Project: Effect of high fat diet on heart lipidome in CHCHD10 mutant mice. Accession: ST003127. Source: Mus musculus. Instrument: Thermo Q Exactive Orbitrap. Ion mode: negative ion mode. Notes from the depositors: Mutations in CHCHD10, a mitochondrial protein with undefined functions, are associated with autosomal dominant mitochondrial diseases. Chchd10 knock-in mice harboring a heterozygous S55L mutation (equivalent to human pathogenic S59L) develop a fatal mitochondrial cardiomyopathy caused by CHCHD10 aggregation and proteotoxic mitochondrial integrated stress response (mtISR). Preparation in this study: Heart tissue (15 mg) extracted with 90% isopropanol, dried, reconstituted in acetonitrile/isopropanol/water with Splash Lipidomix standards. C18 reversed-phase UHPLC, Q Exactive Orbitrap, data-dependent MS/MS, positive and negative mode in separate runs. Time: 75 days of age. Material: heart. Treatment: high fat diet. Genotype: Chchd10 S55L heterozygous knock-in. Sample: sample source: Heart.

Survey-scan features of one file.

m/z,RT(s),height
1026.525,1079,1.5e5
1019.670,1079,1.5e5
1266.983,1079,1.4e5
735.517,1079,1.3e5
846.567,1079,5.3e4
220.153,1079,5.2e4
955.552,1080,3.3e5
1548.097,1080,1.8e5
734.513,1080,1.2e5
921.600,1080,9.8e4
219.776,1080,9.3e4
636.277,1081,1.2e5
863.601,1082,2.2e5
764.596,1082,1.8e5
1507.059,1082,1.8e5
1083.571,1082,1.6e5
982.573,1082,1.2e5
221.894,1082,5.0e4
297.243,1082,5.0e4
798.544,1083,6.1e5
673.481,1083,5.3e5
832.513,1083,4.9e5
842.532,1083,1.8e5
1476.084,1083,1.2e5
776.598,1083,1.0e5
1539.059,1083,9.7e4
783.519,1083,9.5e4
1540.068,1084,1.8e5
824.582,1084,1.5e5
1014.566,1084,1.5e5
647.466,1084,1.1e5
925.592,1084,1.1e5
309.171,1084,9.4e4
1502.102,1085,2.0e5
777.540,1087,5.9e5
1209.783,1087,1.3e5
1566.965,1087,8.2e4
1222.787,1087,8.0e4
675.489,1087,7.7e4
1488.040,1088,2.0e5
702.509,1088,1.7e5
1208.772,1088,1.1e5
249.978,1088,1.0e5
793.513,1088,8.8e4
853.536,1088,7.8e4
1514.056,1089,5.7e5
1433.071,1089,3.2e5
1464.043,1089,2.3e5
699.497,1089,1.9e5
1469.019,1089,1.6e5
1296.824,1089,1.5e5
634.881,1089,1.3e5
820.514,1089,1.2e5
221.154,1089,5.1e4
785.508,1090,5.1e5
728.524,1090,4.0e5
1490.055,1090,3.3e5
1470.030,1090,2.5e5
1496.044,1090,2.4e5
806.476,1090,2.2e5
807.491,1090,2.2e5
723.570,1090,2.2e5
852.471,1090,2.0e5
1506.087,1090,1.6e5
858.488,1090,1.5e5
722.002,1090,1.2e5
820.487,1090,1.1e5
1494.031,1090,1.0e5
862.598,1091,3.8e5
692.001,1091,3.3e5
909.598,1091,3.0e5
867.595,1091,2.8e5
672.498,1091,2.7e5
231.931,1091,2.7e5
907.625,1091,1.8e5
914.540,1091,1.5e5
1481.080,1091,1.3e5
650.949,1091,1.2e5
294.179,1091,9.2e4
379.268,1091,9.0e4
860.541,1092,2.7e5
1562.077,1092,2.1e5
1502.064,1092,1.9e5
1523.067,1092,1.2e5
862.521,1092,9.7e4
561.489,1092,9.0e4
1551.090,1093,1.4e5
833.569,1093,1.2e5
326.187,1093,6.8e4
862.559,1095,6.4e5
866.591,1095,5.2e5
934.648,1095,3.8e5
1524.079,1095,2.7e5
1572.120,1095,2.6e5
902.586,1095,1.7e5
832.491,1095,1.3e5
1279.826,1096,3.5e5
749.589,1096,1.7e5
1507.092,1096,1.5e5
1270.810,1096,1.5e5
776.524,1096,1.1e5
695.996,1096,7.2e4
1253.054,1097,6.6e5
1479.127,1097,4.8e5
928.593,1097,4.7e5
1221.783,1097,4.6e5
1598.137,1097,3.4e5
591.523,1097,3.4e5
1237.778,1097,3.3e5
1453.112,1097,2.6e5
564.503,1097,2.2e5
792.587,1097,2.1e5
201.147,1098,4.2e5
901.582,1098,3.1e5
201.398,1098,1.9e5
1335.115,1099,2.5e5
824.581,1099,2.3e5
1532.106,1100,6.2e5
765.568,1100,3.1e5
1305.084,1100,3.0e5
207.257,1100,2.3e5
576.517,1100,1.4e5
863.523,1100,1.2e5
553.495,1101,5.7e5
1584.135,1101,4.7e5
1386.133,1101,2.6e5
213.776,1101,2.0e5
865.615,1101,2.0e5
528.526,1101,1.1e5
568.494,1103,4.9e5
778.603,1104,5.5e5
213.902,1104,4.6e5
855.244,1104,4.5e5
906.561,1104,2.1e5
214.152,1104,9.6e4
853.919,1105,4.4e5
864.611,1105,3.9e5
938.553,1105,3.1e5
694.995,1105,2.8e5
984.549,1105,2.5e5
281.248,1105,7.1e4
754.540,1106,4.3e5
840.605,1106,3.3e5
554.499,1106,2.5e5
948.596,1107,2.7e5
897.598,1108,3.4e5
1522.141,1108,3.2e5
591.524,1108,3.0e5
594.535,1108,2.8e5
205.410,1108,2.4e5
827.630,1109,4.9e5
1541.077,1109,3.3e5
820.587,1109,3.2e5
327.233,1109,2.4e5
1558.090,1111,5.0e5
792.119,1111,3.0e5
215.009,1111,3.0e5
741.590,1111,2.0e5
1521.140,1112,3.3e5
920.497,1113,5.0e5
903.595,1113,4.4e5
874.503,1113,4.1e5
1516.073,1114,6.4e5
790.956,1114,3.5e5
888.514,1114,2.7e5
791.144,1115,3.6e5
1574.139,1116,6.1e5
1591.171,1116,5.1e5
202.551,1116,3.1e5
1484.106,1119,4.2e5
960.553,1120,4.5e5
882.562,1120,3.9e5
1562.146,1121,5.1e5
207.776,1121,4.4e5
1590.170,1121,4.0e5
737.537,1122,2.6e5
279.232,1122,9.9e4
906.588,1123,5.2e5
915.559,1123,3.4e5
208.152,1124,1.9e5
1563.152,1126,2.6e5
687.544,1126,2.2e5
914.557,1127,5.4e5
800.560,1127,4.5e5
765.531,1127,1.8e5
762.548,1128,6.4e5
1561.140,1128,5.3e5
1277.812,1128,4.4e5
849.592,1128,3.4e5
863.565,1128,2.8e5
1565.961,1128,2.2e5
1366.974,1128,1.6e5
754.542,1129,4.5e5
816.518,1129,4.3e5
1540.075,1129,1.7e5
840.575,1130,3.3e5
1528.129,1131,3.5e5
868.606,1131,3.4e5
837.539,1131,3.1e5
1526.114,1131,3.0e5
